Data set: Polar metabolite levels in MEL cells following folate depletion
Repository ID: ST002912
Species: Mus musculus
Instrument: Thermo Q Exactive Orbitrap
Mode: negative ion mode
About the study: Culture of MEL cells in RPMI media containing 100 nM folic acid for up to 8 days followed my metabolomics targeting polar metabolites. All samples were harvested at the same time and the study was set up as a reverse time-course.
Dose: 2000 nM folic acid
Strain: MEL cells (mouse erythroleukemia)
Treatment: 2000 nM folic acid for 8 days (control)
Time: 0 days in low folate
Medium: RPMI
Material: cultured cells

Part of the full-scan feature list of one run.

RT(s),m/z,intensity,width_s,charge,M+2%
1142,314.901,4.5e6,33,-,-
1142,368.385,3.8e6,30,2,-
1142,270.943,3.0e6,38,1,-
1142,272.922,2.2e6,41,-,-
1142,230.937,1.5e6,40,-,-
1142,683.780,7.5e5,24,3,-
1142,205.966,7.1e5,17,-,-
1142,122.973,6.6e5,43,-,-
1142,99.007,6.3e5,31,-,-
1144,367.883,4.2e7,30,-,-
1144,632.797,1.0e7,27,-,-
1144,579.813,9.8e6,27,1,-
1144,791.746,6.7e6,24,1,-
1144,348.389,4.3e6,28,2,-
1144,683.445,3.1e6,23,-,-
1144,453.852,2.9e6,31,-,-
1144,789.410,2.7e6,23,-,-
1144,732.097,2.5e6,21,-,-
1144,983.679,2.2e6,23,-,-
1144,686.282,1.7e6,25,2,-
1144,719.268,1.7e6,24,1,-
1144,580.315,1.6e6,25,2,-
1144,96.989,1.4e6,41,-,-
1144,295.406,1.4e6,33,-,-
1144,164.979,1.2e6,41,-,-
1144,389.879,1.0e6,30,-,-
1144,100.002,9.0e5,28,-,-
1144,979.349,8.8e5,13,-,-
1144,246.943,8.0e5,38,-,-
1144,767.755,8.0e5,21,3,-
1144,909.040,8.0e5,13,-,-
1144,408.885,7.8e5,30,-,-
1144,648.122,7.4e5,25,-,-
1144,522.865,6.3e5,31,-,-
1144,984.181,6.1e5,20,-,-
1145,334.897,7.3e7,35,1,2
1145,347.887,4.3e7,31,1,-
1145,612.801,3.0e7,30,1,3
1145,506.834,2.3e7,31,1,3
1145,268.925,2.1e7,35,-,-
1145,718.766,1.6e7,25,1,2
1145,930.696,1.1e7,27,1,5
1145,738.762,9.0e6,24,-,-
1145,897.711,4.1e6,23,-,-
1145,754.089,2.9e6,17,-,-
1145,802.742,2.7e6,21,-,-
1145,767.420,2.4e6,24,-,-
1145,652.793,2.4e6,30,1,68
1145,772.251,1.7e6,23,2,-
1145,739.264,1.6e6,25,-,-
1145,482.872,1.3e6,33,-,-
1145,825.065,9.4e5,23,-,-
1145,838.399,8.2e5,24,-,-
1145,951.196,8.0e5,14,-,-
1145,931.197,7.6e5,18,2,-
1145,895.709,7.4e5,23,-,-
1146,188.940,1.1e8,41,1,-
1146,228.932,1.1e8,40,1,-
1146,400.869,9.7e7,33,1,2
1146,122.968,9.0e7,43,1,-
1146,294.905,6.9e7,35,1,2
1146,440.862,3.5e7,33,1,3
1146,824.731,2.2e7,27,-,-
1146,206.950,1.6e7,41,-,-
1146,546.826,1.4e7,31,1,4
1146,140.979,1.3e7,45,-,-
1146,665.782,1.1e7,27,1,-
1146,559.817,1.1e7,28,-,-
1146,685.781,9.9e6,27,1,-
1146,771.750,7.3e6,25,1,-
1146,312.915,7.2e6,38,1,-
1146,844.729,5.1e6,25,1,-
1146,877.715,4.4e6,23,1,-
1146,401.371,3.9e6,28,-,-
1146,484.852,3.3e6,31,1,-
1146,908.711,2.7e6,25,1,-
1146,838.064,2.5e6,23,-,-
1146,860.054,2.3e6,23,-,-
1146,873.385,2.2e6,25,-,-
1146,895.375,2.1e6,18,-,-
1146,376.908,1.8e6,37,-,-
1146,613.302,1.8e6,28,-,-
1146,758.760,1.8e6,28,1,28
1146,666.284,1.7e6,28,2,-
1146,633.298,1.7e6,24,-,-
1146,560.319,1.6e6,27,-,-
1146,966.019,1.4e6,17,-,-
1146,845.231,1.1e6,23,2,-
1146,860.388,9.4e5,11,-,-
1146,803.075,7.9e5,13,3,-
1146,91.640,6.9e5,25,-,-
1146,82.975,6.8e5,38,-,-
1146,931.030,6.5e5,21,-,-
1146,873.719,6.2e5,21,-,-
1148,696.776,1.8e6,18,-,-
1148,825.233,1.4e6,23,-,-
1148,898.212,1.0e6,20,-,-
1148,789.744,9.6e5,21,-,-
1148,754.423,7.9e5,23,3,-
1148,165.974,7.1e5,27,-,-
1149,416.901,1.6e6,34,-,-
1149,182.989,7.5e5,43,-,-
1149,706.785,6.3e5,21,-,-
1154,100.986,5.1e7,11,-,-
1154,124.972,8.0e5,43,-,-
1156,188.932,6.4e5,43,-,-
1156,167.961,6.2e5,38,-,-
1158,122.963,5.9e5,34,-,-
1163,100.986,3.8e7,17,-,-
1168,408.856,1.6e6,11,1,-
1168,375.870,1.1e6,11,1,-
1169,138.942,4.4e6,6,-,-
1169,94.981,3.2e6,24,-,-
1169,355.874,1.5e6,11,1,-
1169,522.808,1.1e6,13,-,-
1169,562.802,6.4e5,11,-,-
1171,416.844,3.6e6,10,1,5
1171,456.836,1.7e6,11,1,6
1171,628.775,8.0e5,11,1,-
1172,350.872,3.7e6,12,1,6
1172,72.970,1.2e6,6,-,-
1173,310.879,5.4e6,13,1,6
1175,244.906,9.3e6,13,1,7
1175,432.818,1.7e6,9,1,12
1175,472.810,7.7e5,9,-,-
1175,178.935,6.3e5,14,-,-
1175,538.782,6.0e5,9,-,-
1175,94.993,6.0e5,22,-,-
1176,204.914,1.6e7,14,1,7
1176,366.846,2.2e6,9,1,12
1176,118.958,1.1e6,7,-,-
1178,326.853,3.4e6,12,1,13
1178,72.970,3.3e6,6,-,-
1178,448.791,1.1e6,9,1,23
1179,260.880,5.7e6,14,1,14
1179,382.820,1.4e6,12,1,21
1181,138.942,1.3e7,20,1,8
1181,182.932,4.8e6,22,1,7
1181,342.827,3.1e6,13,1,20
1181,156.953,1.3e6,20,-,-
1181,200.943,1.2e6,20,-,-
1181,464.766,9.9e5,12,1,23
1182,118.958,2.1e6,6,-,-
1185,220.888,1.5e7,23,1,14
1185,398.794,1.3e6,14,-,-
1186,72.970,5.8e6,7,-,-
1186,276.855,5.8e6,22,1,21
1186,358.801,3.1e6,22,1,28
1186,320.845,1.7e6,20,1,21
1186,480.739,9.1e5,19,1,44
1186,420.802,6.5e5,20,-,-
1189,414.768,1.3e6,17,1,36
1189,496.713,8.7e5,20,1,41
1191,116.960,3.5e7,34,1,8
1191,160.950,1.4e7,34,1,8
1191,94.981,2.9e6,13,-,-
1191,139.976,1.4e6,29,-,-
1192,236.862,1.9e7,23,1,22
1192,154.916,1.1e7,26,1,16
1192,198.906,8.5e6,26,1,15
1192,292.829,3.8e6,20,1,29
1192,336.819,3.7e6,20,1,28
1192,374.775,2.4e6,19,1,33
1192,436.776,1.2e6,19,1,37
1192,95.986,1.1e6,19,-,-
1192,260.906,1.1e6,26,1,15
1192,216.916,1.0e6,28,-,-
1192,298.863,9.4e5,23,1,24
1192,430.741,7.5e5,17,1,41
1195,72.970,6.8e6,9,-,-
1197,122.968,9.8e5,7,-,-
1197,244.906,8.0e5,6,-,-
1197,326.853,7.3e5,6,-,-
1201,94.981,2.8e6,18,-,-
1208,72.970,5.4e6,18,-,-
1219,94.981,2.7e6,26,-,-
1243,94.981,2.5e6,14,-,-
